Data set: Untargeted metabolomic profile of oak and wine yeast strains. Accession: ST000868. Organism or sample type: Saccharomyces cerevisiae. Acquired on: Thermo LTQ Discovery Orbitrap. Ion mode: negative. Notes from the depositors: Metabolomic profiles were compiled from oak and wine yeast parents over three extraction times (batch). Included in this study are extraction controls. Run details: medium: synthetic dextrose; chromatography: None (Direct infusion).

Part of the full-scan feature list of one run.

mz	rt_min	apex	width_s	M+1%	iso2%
72.929	0.16	6.0e4	9	-	-
88.041	0.16	5.2e4	10	-	-
118.051	0.16	4.1e4	6	-	-
243.197	0.16	3.0e4	3	-	-
81.646	0.16	2.8e4	5	-	-
232.883	0.17	2.4e6	9	-	-
368.807	0.17	4.8e5	7	-	-
311.168	0.17	8.3e4	10	-	-
655.594	0.17	5.7e4	4	-	-
72.935	0.17	5.2e4	13	-	-
488.755	0.17	5.2e4	7	-	-
326.623	0.17	4.4e4	9	-	-
300.263	0.17	3.4e4	5	-	-
497.039	0.17	3.1e4	2	-	-
234.878	0.18	1.2e5	9	-	-
199.170	0.18	9.6e4	10	-	-
83.014	0.18	6.0e4	13	-	-
72.948	0.18	4.9e4	9	-	-
72.932	0.18	4.2e4	10	-	-
297.153	0.18	4.1e4	9	-	-
655.481	0.18	3.2e4	4	-	-
495.042	0.18	1.9e5	12	-	-
656.780	0.18	1.7e5	3	-	-
655.814	0.18	9.7e4	3	-	-
164.109	0.18	8.2e4	2	-	-
96.964	0.18	8.0e4	5	-	-
406.763	0.18	6.2e4	7	-	-
655.935	0.19	2.2e5	2	166	-
655.879	0.19	1.9e5	4	-	-
655.783	0.19	1.2e5	5	-	-
655.630	0.19	9.1e4	4	-	-
194.937	0.20	7.2e5	7	-	-
656.420	0.20	2.8e5	4	-	-
656.727	0.20	1.8e5	7	-	-
224.948	0.20	1.5e5	12	-	-
164.100	0.20	1.1e5	6	-	-
164.053	0.20	8.3e4	6	-	-
72.931	0.20	6.0e4	9	-	-
164.097	0.20	6.0e4	6	-	-
72.946	0.20	5.9e4	5	-	-
